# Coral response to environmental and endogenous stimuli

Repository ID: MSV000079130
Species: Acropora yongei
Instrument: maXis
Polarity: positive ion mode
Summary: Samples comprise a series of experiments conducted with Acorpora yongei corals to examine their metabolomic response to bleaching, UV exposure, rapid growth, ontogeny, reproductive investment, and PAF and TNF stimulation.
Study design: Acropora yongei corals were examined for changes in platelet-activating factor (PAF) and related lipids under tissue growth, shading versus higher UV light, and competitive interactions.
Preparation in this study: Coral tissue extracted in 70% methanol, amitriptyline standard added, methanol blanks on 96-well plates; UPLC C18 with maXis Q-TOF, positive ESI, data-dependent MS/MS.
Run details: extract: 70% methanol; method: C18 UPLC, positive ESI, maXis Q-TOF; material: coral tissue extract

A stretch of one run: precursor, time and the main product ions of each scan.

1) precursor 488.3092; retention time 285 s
x = [107.9619,117.0719,122.0352,153.0910,211.0544,227.0576,280.1209,281.1056,304.8918,332.8350,337.0125,385.0471,393.2206,413.2557];
relInt = [34,39,35,32,35,36,38,33,37,45,38,33,39,100];

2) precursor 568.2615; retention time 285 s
x = [137.0554,173.0205,184.0754,249.1850,260.0522,277.1793,278.1796,295.1854,351.2153,352.2191,355.1933,364.2151,397.1372,431.1855];
relInt = [15,12,19,19,9,100,24,15,50,12,9,18,9,16];

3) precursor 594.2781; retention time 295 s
x = [104.1040,132.1013,137.0634,201.1229,251.0923,257.1892,285.1847,287.1883,303.1954,304.2023,377.2338,378.2344,409.2580,592.3526];
relInt = [10,9,13,9,9,10,17,10,100,35,56,13,9,10];

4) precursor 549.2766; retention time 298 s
x = [135.0785,193.1255,239.1411,257.1294,259.0797,291.1308,303.1577,309.1697,330.9181,348.6572,362.9590,404.1811,461.1479,491.2024];
relInt = [78,85,94,100,78,90,83,78,78,78,80,89,82,89];

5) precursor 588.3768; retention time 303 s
x = [173.0349,179.1418,184.0742,185.0779,187.1484,248.1330,267.1231,285.1306,295.0892,405.2971,456.8532,483.5324,513.1122,574.8203];
relInt = [15,9,100,16,12,10,9,10,10,12,9,13,9,9];

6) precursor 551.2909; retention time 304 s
x = [104.1241,147.1127,149.0963,155.0599,163.0787,191.0729,349.1582,373.1980,401.0295,407.0499,451.1880,457.8321,493.8224,549.2695];
relInt = [21,17,17,19,23,17,25,20,18,21,29,19,19,100];

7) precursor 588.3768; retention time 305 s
x = [107.0505,125.0014,184.0726,188.0398,205.0809,258.1173,298.9307,335.1521,340.0190,391.0732,403.2886,405.3018,411.1559,413.0709];
relInt = [8,14,100,9,8,11,8,8,10,11,8,10,8,9];

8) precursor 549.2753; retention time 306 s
x = [179.0460,179.1126,260.0668,273.0990,279.0975,283.1282,312.1208,345.9973,358.1165,362.8560,417.2110,445.2476,533.3326,547.2484];
relInt = [24,26,28,26,28,25,25,29,25,24,26,27,27,100];

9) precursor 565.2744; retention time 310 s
x = [104.1243,142.9405,286.8475,323.1049,344.1196,345.1060,358.1131,382.9031,439.1619,440.1593,441.1704,503.2791,563.2711,565.2663];
relInt = [15,16,14,15,15,14,20,15,38,24,100,15,15,20];

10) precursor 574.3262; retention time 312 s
x = [104.1058,110.1071,125.0436,147.0813,184.0737,185.0775,203.1020,222.1128,261.1042,296.1636,399.1784,417.3326,448.2090,537.2505];
relInt = [7,7,6,6,100,12,6,6,7,6,6,7,12,7];

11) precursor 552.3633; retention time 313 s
x = [104.1070,124.9991,132.1006,177.1204,185.0758,197.1002,255.1508,278.1173,333.1256,379.2584,477.3512,534.3406,535.3447,550.3343];
relInt = [100,13,49,13,17,13,12,16,12,13,14,51,27,69];

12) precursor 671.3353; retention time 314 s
x = [107.9687,195.0992,203.0566,233.1921,311.1544,347.1789,431.2534,440.3934,485.2932,506.7576,546.1994,603.8344,669.3042,669.5662];
relInt = [59,99,100,69,63,90,72,60,80,60,74,67,79,59];

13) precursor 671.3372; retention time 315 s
x = [123.0397,129.1040,179.0510,321.0611,334.0741,339.0540,351.1801,389.1544,441.2581,459.1570,459.8310,515.8427,652.3137,669.2155];
relInt = [87,86,79,87,84,83,84,84,83,84,100,81,79,80];

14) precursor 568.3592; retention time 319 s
x = [104.1062,132.1009,173.0835,261.8671,306.1460,361.2092,387.8447,390.0819,402.2062,408.2555,442.2417,443.2488,444.2445,478.2389];
relInt = [12,19,13,12,20,14,13,12,17,14,100,29,15,12];

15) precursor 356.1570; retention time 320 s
x = [129.0456,130.9997,147.0310,156.0360,158.9967,170.9977,173.0100,191.0351,194.0901,228.0567,275.1208,293.0533,301.1124,311.0649];
relInt = [13,28,23,55,25,24,16,17,15,33,100,32,15,28];

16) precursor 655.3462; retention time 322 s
x = [97.0272,105.0721,115.0385,119.0875,121.1021,131.0847,145.0522,145.0984,161.1327,163.0596,187.1498,197.1309,215.1794,331.2242];
relInt = [68,36,38,82,41,46,73,38,79,44,44,54,54,100];

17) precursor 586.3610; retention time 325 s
x = [97.0651,104.0531,104.1070,124.9942,165.0902,184.0731,185.0779,186.0796,202.0597,258.1050,347.2515,381.0047,566.3294,568.3400];
relInt = [4,4,22,5,4,100,12,4,4,4,5,4,5,5];

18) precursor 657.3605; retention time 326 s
x = [97.0261,127.0391,145.0491,159.1168,161.1322,163.1528,173.1320,175.1487,257.1879,259.2053,331.2276,333.2433,334.2449,493.2773];
relInt = [42,44,85,42,55,29,34,35,39,59,46,100,33,33];

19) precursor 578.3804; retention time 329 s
x = [99.0855,104.1073,132.1056,184.0743,216.0749,279.1215,292.9233,318.0067,319.1895,354.1564,357.2492,560.3600,561.3522,576.3528];
relInt = [14,60,27,49,12,13,11,12,11,12,13,85,12,100];

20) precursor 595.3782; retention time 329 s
x = [71.0879,104.1070,132.1016,133.1059,178.1091,349.2672,352.1705,386.2162,387.2229,407.2990,468.2598,469.2626,576.3458,593.3439];
relInt = [3,16,7,3,4,4,3,7,3,4,100,28,5,5];

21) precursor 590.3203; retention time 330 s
x = [104.1047,132.1020,175.1480,184.0741,185.0762,306.1510,331.2618,346.1906,349.2765,375.2757,387.2867,405.2997,406.3042,468.2638];
relInt = [5,4,5,100,9,4,14,4,9,4,5,37,11,4];

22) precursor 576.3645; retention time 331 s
x = [104.1057,105.1095,132.1019,161.0976,173.0810,184.0738,185.0771,190.1170,209.0704,386.2133,398.8093,495.8019,560.3652,561.3678];
relInt = [100,13,61,12,15,66,12,13,12,13,12,12,26,27];

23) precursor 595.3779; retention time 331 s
x = [104.1057,132.1026,176.0909,178.1035,234.1357,293.1473,306.1556,311.1794,346.1819,346.1878,387.2298,388.2216,468.2552,550.3149];
relInt = [38,100,26,19,15,29,57,13,26,35,17,14,71,13];

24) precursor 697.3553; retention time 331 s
x = [109.0635,237.1079,263.0667,293.1715,317.1761,327.1526,370.0220,381.1721,407.2673,535.2850,589.8140,630.3571,695.3243,695.4056];
relInt = [35,31,37,35,30,31,38,31,39,61,32,35,100,40];

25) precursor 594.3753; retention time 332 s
x = [104.1066,132.1018,234.1343,306.1515,346.1852,365.1924,386.2165,428.2263,429.2338,468.2594,469.2549,470.2640,486.2634,576.3395];
relInt = [44,53,18,15,22,13,27,20,11,100,18,17,16,13];

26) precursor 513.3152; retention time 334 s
x = [119.0919,135.0806,184.0757,203.0285,211.0952,241.1083,252.1685,291.2153,346.8938,377.7952,447.9898,510.2803,511.2777,511.3498];
relInt = [30,22,100,22,31,29,31,26,28,23,25,31,44,32];

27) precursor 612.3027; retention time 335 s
x = [157.1064,168.0932,169.0854,169.1191,184.0736,207.9984,209.0062,279.1576,305.1706,359.1508,387.2886,423.2820,468.8334,507.2515];
relInt = [15,16,29,15,18,100,29,17,18,17,43,18,20,25];

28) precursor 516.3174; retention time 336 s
x = [104.1065,119.0835,121.0943,133.0990,183.0335,184.0734,185.0757,275.0896,320.8805,363.1420,385.2164,498.2892,500.2929,514.3317];
relInt = [43,14,14,13,12,100,17,14,14,13,13,27,13,21];

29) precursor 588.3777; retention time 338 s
x = [95.0852,112.1213,125.1039,133.1034,139.1096,173.1310,184.0736,191.1453,203.1795,283.2390,313.2452,387.2901,403.2840,438.2128];
relInt = [24,15,15,19,22,24,100,38,22,27,20,39,65,15];

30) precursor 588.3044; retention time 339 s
x = [105.0747,121.1050,135.1163,171.1160,173.0212,173.1334,184.0732,191.1450,199.1116,211.1481,329.2467,387.2874,403.2831,404.2827];
relInt = [29,27,34,36,41,51,89,76,27,24,34,44,100,47];

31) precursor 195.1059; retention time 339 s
x = [95.0517,110.0070,116.9334,121.0295,122.0288,128.9844,132.0972,134.9418,137.1004,149.0606,150.9833,156.9616,158.8698,174.9659];
relInt = [28,15,17,100,28,12,18,12,10,14,10,12,8,12];

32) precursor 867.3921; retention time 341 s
x = [119.0856,120.1216,160.0939,311.1902,346.0126,409.0769,437.1928,438.2110,453.1663,454.1696,455.1700,456.2249,457.1861,599.8177];
relInt = [3,4,3,4,4,4,10,4,100,36,15,3,3,3];

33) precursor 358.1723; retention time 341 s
x = [130.9995,156.0360,158.9972,173.0288,182.0305,196.1141,219.0195,219.0538,228.0572,237.0655,277.1393,293.0575,311.0680,317.1774];
relInt = [12,100,21,12,13,14,16,20,29,24,61,30,20,12];

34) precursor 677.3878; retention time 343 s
x = [109.1005,149.1015,163.1444,173.1329,243.2110,251.0859,261.2232,335.2607,353.2642,437.1949,438.1980,537.9529,659.3589,675.3533];
relInt = [21,23,31,51,47,21,95,37,22,79,27,22,22,100];

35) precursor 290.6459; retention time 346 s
x = [112.9888,124.9998,131.0013,162.9451,166.0614,181.0272,184.0743,185.0755,213.0359,223.0600,224.8976,233.0812,235.1045,240.0992];
relInt = [22,53,24,38,22,42,100,24,16,17,19,19,15,46];

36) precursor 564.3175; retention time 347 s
x = [119.0831,129.0520,143.0799,146.9815,173.1322,206.0452,267.2077,359.2563,360.2608,381.2383,382.2401,383.2478,505.2328,506.2323];
relInt = [17,17,14,100,10,10,12,54,11,40,22,16,78,30];

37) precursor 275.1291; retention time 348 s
x = [91.0529,98.9756,105.0710,112.9911,119.0861,131.0010,147.0300,149.0115,156.0363,158.9950,191.0229,197.0865,203.0204,235.0465];
relInt = [20,19,25,23,16,100,32,28,44,16,24,16,21,20];

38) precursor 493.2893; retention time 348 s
x = [95.0854,105.0687,107.0862,117.0703,119.0869,127.0379,131.0844,133.1019,141.0685,145.1019,149.1304,161.1334,184.0730,333.2449];
relInt = [17,17,17,18,25,16,17,20,17,17,21,34,100,31];

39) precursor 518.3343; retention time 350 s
x = [104.1054,123.0446,125.0021,159.1134,184.0733,185.0687,231.1307,232.0211,233.1532,250.0874,311.2640,335.2563,366.3983,400.2019];
relInt = [29,8,11,7,100,12,7,7,7,7,7,9,8,9];

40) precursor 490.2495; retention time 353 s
x = [167.1037,237.0343,255.1035,261.0311,272.0969,279.1973,293.1816,321.1153,348.6790,400.2014,402.2105,403.2461,431.8658,488.3589];
relInt = [19,22,20,32,21,21,20,20,21,21,26,20,20,100];

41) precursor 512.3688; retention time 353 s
x = [95.0844,104.1061,105.0706,107.0848,120.0852,129.0725,132.1027,147.1182,161.1332,164.1505,173.1322,175.1479,241.1949,259.2034];
relInt = [28,100,23,26,26,27,53,26,39,25,27,23,34,49];

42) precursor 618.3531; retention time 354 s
x = [184.0731,263.0536,278.1407,295.1851,317.2588,353.1412,359.2957,359.6652,377.3110,421.8904,431.3239,433.3299,434.3339,535.2893];
relInt = [26,18,21,15,17,18,21,16,24,16,19,100,29,31];

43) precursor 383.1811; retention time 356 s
x = [159.0804,167.0701,175.0711,191.0224,221.1213,228.0594,233.0463,237.0628,238.0615,259.0610,275.0446,296.1294,302.1474,317.1793];
relInt = [18,18,17,35,27,42,18,26,18,21,26,21,100,17];

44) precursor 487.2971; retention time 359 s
x = [93.0699,104.1066,105.1054,158.9995,220.9432,225.2235,259.0763,306.9182,312.1949,335.1816,359.2978,371.2251,405.1055,471.2755];
relInt = [69,98,69,67,69,66,67,72,64,69,66,68,62,100];

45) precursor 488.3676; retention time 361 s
x = [101.0223,104.1059,105.1135,132.1016,195.0022,245.1019,252.1528,314.0719,352.0317,361.1674,364.2640,377.1226,409.3745,423.8102];
relInt = [22,100,22,53,21,24,23,20,21,19,20,19,20,19];

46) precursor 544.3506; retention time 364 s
x = [104.1065,146.9815,184.0734,185.0776,258.1116,260.0509,313.0921,351.6956,367.1945,395.1454,483.2478,484.2505,526.3232,526.3398];
relInt = [12,6,100,10,7,6,6,6,6,6,14,8,6,10];

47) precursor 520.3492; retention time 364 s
x = [97.0259,104.1069,117.0570,117.0786,124.9982,184.0732,185.0764,286.1232,304.1618,321.8646,329.3375,337.2736,502.3234,520.3423];
relInt = [5,28,5,5,7,100,5,6,5,5,6,7,6,20];

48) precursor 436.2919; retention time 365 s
x = [98.9822,110.1029,197.1057,263.1696,264.2684,265.2686,282.2776,307.0816,328.9254,344.8503,362.2473,377.2572,391.1358,418.2697];
relInt = [8,8,7,9,100,30,74,7,10,7,27,8,8,9];

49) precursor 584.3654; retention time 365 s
x = [104.1060,184.0731,367.1954,425.2599,481.2567,482.2595,503.1844,525.2784,526.2833,527.2890,531.2502,545.3630,562.3767,563.3764];
relInt = [14,7,8,8,12,5,7,100,33,6,5,5,8,5];

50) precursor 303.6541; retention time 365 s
x = [104.1060,112.9916,119.0853,124.9998,136.9325,158.0420,180.9578,184.0734,192.9576,210.9643,212.2376,224.1076,226.0133,228.9802];
relInt = [76,58,27,47,29,32,36,100,58,29,28,32,31,44];

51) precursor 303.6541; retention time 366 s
x = [104.1067,112.9901,132.0978,139.0274,162.9487,180.9565,184.0735,210.9677,212.2433,216.0659,217.0851,240.0991,241.0930,257.0846];
relInt = [49,48,21,25,40,27,100,39,34,25,30,41,28,31];

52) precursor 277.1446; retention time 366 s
x = [97.0288,99.9845,112.9888,119.0219,131.0020,147.0309,149.0121,152.9850,156.0369,173.0078,175.0271,191.0244,203.0202,216.9414];
relInt = [27,21,24,25,71,38,35,19,100,23,25,29,28,18];

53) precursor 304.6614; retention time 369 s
x = [104.1087,112.0138,112.9889,124.9989,136.9321,162.9461,166.0618,180.9578,181.0256,184.0731,192.9586,216.9794,240.1010,241.1001];
relInt = [18,15,36,38,19,29,22,18,62,66,15,18,100,20];

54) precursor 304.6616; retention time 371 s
x = [93.0660,104.1067,125.0007,136.9279,158.0331,162.9772,184.0757,200.0872,208.9897,212.2372,232.9948,233.0951,234.1263,240.0936];
relInt = [70,73,86,61,66,59,82,73,65,97,74,61,61,100];

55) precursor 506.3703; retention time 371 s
x = [104.1081,184.0729,185.0743,210.0844,231.1061,259.0921,271.1850,273.2141,277.1195,349.0618,369.2336,405.2414,437.5336,488.3762];
relInt = [100,50,22,23,24,37,22,20,20,21,19,20,23,21];

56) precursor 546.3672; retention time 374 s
x = [104.1059,147.0164,184.0744,185.0756,235.1628,237.0802,302.9806,315.1307,360.1922,363.2884,364.2981,421.1716,459.2346,461.2840];
relInt = [16,10,100,26,11,9,14,10,9,9,9,9,11,10];

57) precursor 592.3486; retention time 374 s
x = [101.0563,104.1056,105.1074,146.9814,240.9044,268.1523,307.0331,365.1989,405.3096,507.2386,507.3094,519.7382,533.2614,534.2644];
relInt = [14,57,13,15,14,14,14,14,13,13,14,14,100,19];

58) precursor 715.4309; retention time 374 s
x = [104.1120,244.9896,256.0420,262.0831,311.1548,313.2681,340.9996,367.1953,369.2039,370.2057,371.2131,372.2477,398.0425,402.1985];
relInt = [10,7,8,7,7,7,8,13,100,32,16,9,7,7];

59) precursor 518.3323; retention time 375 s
x = [104.1063,105.1095,133.0504,146.9825,176.9940,184.0772,239.2421,313.2731,314.2749,415.2184,459.2466,460.2511,461.2505,478.3394];
relInt = [30,8,2,18,2,3,2,15,4,4,100,23,6,2];

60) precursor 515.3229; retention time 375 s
x = [104.1070,123.1171,240.0339,313.2661,329.2107,331.1599,391.1792,402.7211,459.2473,459.3323,460.2452,467.2353,513.3008,515.3181];
relInt = [55,6,8,8,7,6,6,6,100,6,11,7,18,8];

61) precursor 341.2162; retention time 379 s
x = [99.0418,110.0948,119.0877,131.0854,134.0943,135.0853,143.0928,157.0992,159.1209,169.1072,183.1195,240.1731,243.1772,306.1065];
relInt = [41,42,59,42,100,46,54,63,51,49,45,43,41,47];

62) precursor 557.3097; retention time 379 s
x = [95.0848,97.1016,109.1006,123.1197,137.1348,147.0141,191.0035,221.2285,239.2371,240.2424,257.2464,313.2744,314.2759,331.2825];
relInt = [6,7,11,9,8,6,7,11,60,11,10,100,14,12];

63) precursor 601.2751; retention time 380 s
x = [171.1163,173.1324,202.1760,207.0638,229.1561,241.1995,309.9311,343.0278,385.2121,389.2654,403.3331,458.2546,498.2335,507.2336];
relInt = [91,58,55,64,56,55,57,100,60,55,63,56,60,56];

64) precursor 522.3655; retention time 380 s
x = [139.1096,184.0726,185.0789,221.1208,222.0955,235.1355,313.0148,334.1805,337.1375,373.0219,435.2142,447.2197,451.2157,501.3523];
relInt = [14,100,23,17,14,14,14,14,14,14,14,14,15,16];

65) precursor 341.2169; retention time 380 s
x = [117.0924,122.1194,131.1105,134.1237,137.0845,157.1311,168.0501,174.1634,175.1666,177.0960,198.1666,200.0380,201.2054,229.0970];
relInt = [53,61,100,31,33,44,33,55,56,30,40,34,30,30];

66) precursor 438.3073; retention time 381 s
x = [99.0023,142.0515,155.0407,266.3356,284.3497,285.3543,286.3571,364.3299,365.3361];
relInt = [2,2,5,100,16,5,1,4,1];

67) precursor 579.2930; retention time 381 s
x = [104.1292,115.0577,149.0511,221.1685,231.0392,233.0361,249.0515,341.1177,353.3337,354.3347,394.3465,445.3698,453.3714,577.5038];
relInt = [14,12,12,11,24,14,22,15,100,26,12,12,13,12];

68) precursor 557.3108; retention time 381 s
x = [104.1264,109.1210,111.1379,127.0608,151.1747,165.1972,184.1116,191.0362,239.2831,240.2848,257.2956,313.3329,314.3366,357.7152];
relInt = [14,26,14,12,13,8,8,16,51,20,19,100,14,8];

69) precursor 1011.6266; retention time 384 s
x = [184.0719,260.0571,389.3047,390.3096,420.2881,429.8455,438.2966,439.2996,440.2989,554.3661,572.3688,573.3739,574.3109,575.3170];
relInt = [6,6,50,16,5,5,100,21,6,5,13,5,20,10];

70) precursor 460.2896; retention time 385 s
x = [120.9652,145.9989,156.0479,176.9925,195.0050,209.1364,277.1460,337.2692,338.2724,400.2200,403.2793,409.1730,417.2376,418.2416];
relInt = [12,7,7,80,12,5,6,16,9,8,5,5,100,23];

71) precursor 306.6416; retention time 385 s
x = [118.9204,125.0006,136.9320,154.9409,172.9538,181.0256,184.0735,192.9564,210.9669,229.9760,240.0954,245.9093,246.9875,249.1814];
relInt = [25,34,55,33,25,32,100,50,44,31,34,23,26,27];

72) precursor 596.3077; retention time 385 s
x = [120.9644,135.1176,146.9818,207.9988,209.0020,282.0397,282.9801,369.2045,389.3044,390.3072,509.2532,535.2803,536.2794,594.3495];
relInt = [26,12,33,100,16,9,9,11,47,15,9,14,9,17];

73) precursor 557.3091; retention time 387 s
x = [95.0873,109.1042,131.0876,221.2257,237.9112,239.2369,309.1393,313.2762,314.2712,315.2648,315.2895,331.2930,387.2880,410.9904];
relInt = [21,41,38,40,22,85,21,100,25,21,22,26,47,22];

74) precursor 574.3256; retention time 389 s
x = [98.9833,104.1064,106.0501,109.1013,133.1007,135.1132,173.0204,184.0737,215.1799,315.2692,389.3045,390.3087,402.3002,572.3730];
relInt = [19,29,17,10,9,10,33,57,9,40,100,34,17,11];

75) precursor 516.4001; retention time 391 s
x = [104.1068,122.0575,123.0622,132.1028,139.0697,181.0249,220.0376,243.1617,252.1466,339.8727,369.2035,430.3290,499.3759,506.2033];
relInt = [100,16,17,22,13,14,14,15,14,19,17,14,16,16];

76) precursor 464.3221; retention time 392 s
x = [95.0853,121.0984,175.1531,223.0932,253.0956,292.2995,293.3008,307.1137,310.3102,311.3062,321.1941,378.2175,390.2780,445.2946];
relInt = [9,9,9,10,9,100,18,10,41,19,10,9,19,12];

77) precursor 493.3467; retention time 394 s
x = [104.1096,109.1017,111.1161,123.1149,165.1608,239.2400,240.2417,257.2495,313.2737,314.2719,321.2508,352.1137,353.2125,435.3302];
relInt = [18,12,11,13,15,72,13,18,100,26,9,9,9,13];

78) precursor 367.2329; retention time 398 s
x = [106.0745,112.0240,128.0681,147.0764,173.0728,174.1295,214.1592,215.1743,263.0500,265.1198,266.1967,267.1327,293.0720,302.1665];
relInt = [74,79,76,80,77,91,79,73,100,79,95,86,76,90];

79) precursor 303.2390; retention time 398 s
x = [91.0525,105.0698,117.0691,118.0726,119.0839,131.0838,133.1013,141.0768,143.0847,145.1025,147.1165,157.1001,159.1162,161.0972];
relInt = [29,61,100,28,66,91,27,18,27,59,29,34,30,35];

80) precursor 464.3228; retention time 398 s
x = [95.0869,121.0632,124.0883,129.0701,135.1197,155.0052,205.1205,292.3015,293.3000,310.3077,311.3065,342.1781,421.0931,447.3171];
relInt = [12,12,12,13,11,12,12,100,18,15,19,14,12,12];

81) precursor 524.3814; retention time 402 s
x = [104.1078,125.0009,139.1163,166.0657,184.0731,185.0781,220.0680,237.1135,280.9821,308.9850,362.8593,387.2371,410.9537,480.1771];
relInt = [7,13,8,8,100,7,7,11,8,7,8,7,7,7];

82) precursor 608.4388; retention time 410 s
x = [104.1057,179.0993,184.0745,185.0799,226.9619,260.1471,365.2863,371.1558,387.1906,447.2277,503.2519,546.3562,605.4270,606.4227];
relInt = [30,14,100,16,13,16,13,14,13,26,29,16,16,17];

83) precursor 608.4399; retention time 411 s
x = [104.1074,112.1211,184.0737,185.0774,186.0800,223.0958,233.1284,329.2125,353.1450,462.2546,505.3835,514.5065,605.4193,606.4282];
relInt = [19,7,100,27,6,7,7,8,7,7,7,8,12,16];

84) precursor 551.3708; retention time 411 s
x = [125.0013,177.0014,180.1181,184.0741,194.9409,271.3193,313.1588,341.0215,390.0820,449.2891,461.2533,466.1565,488.9479,521.4045];
relInt = [14,13,13,100,12,12,13,15,13,17,19,13,12,13];

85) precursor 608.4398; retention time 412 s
x = [104.1069,123.0398,184.0735,185.0750,186.0771,255.1952,281.1822,323.3438,363.1816,364.2139,370.2357,463.2686,605.4215,606.4338];
relInt = [6,5,100,12,5,5,6,5,6,9,6,5,15,7];

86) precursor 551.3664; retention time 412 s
x = [113.0564,184.0732,263.0533,279.2334,299.8497,307.1861,321.1997,364.9701,372.8941,408.2390,454.8728,498.4632,506.2960,549.3700];
relInt = [17,100,19,22,15,17,15,19,16,17,15,17,16,29];

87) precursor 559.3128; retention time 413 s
x = [107.0895,121.1223,173.0193,176.9932,195.0063,209.9831,364.2329,365.3049,366.3121,390.2977,438.4450,503.2243,540.3406,559.3208];
relInt = [64,84,68,69,85,73,81,100,95,70,93,67,72,89];

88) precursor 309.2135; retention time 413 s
x = [91.0533,98.9723,107.0843,111.0436,112.9930,123.1171,125.1281,133.1031,136.9278,137.0580,147.0837,213.1615,295.8519,307.1582];
relInt = [17,18,20,18,17,21,18,17,17,100,32,17,17,17];

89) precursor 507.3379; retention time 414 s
x = [150.0284,181.0887,220.9989,227.1115,238.1351,307.1966,314.9713,319.1848,359.7876,374.2443,427.2990,449.2425,451.2596,489.2907];
relInt = [78,100,79,82,85,86,97,81,81,74,79,99,81,78];

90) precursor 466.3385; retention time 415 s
x = [140.1467,142.0307,155.0109,293.2637,294.3166,295.3197,296.3214,312.3265,313.3274,392.2939,448.3177,463.3023,464.3022,466.3353];
relInt = [2,3,9,2,100,18,5,23,4,9,7,4,5,5];

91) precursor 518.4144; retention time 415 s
x = [104.1061,111.0072,111.0827,195.0052,219.0660,294.9053,307.2567,317.1977,335.2146,345.2579,369.2036,500.3059,500.3994,516.3055];
relInt = [100,31,43,44,39,40,32,35,34,37,44,34,34,37];
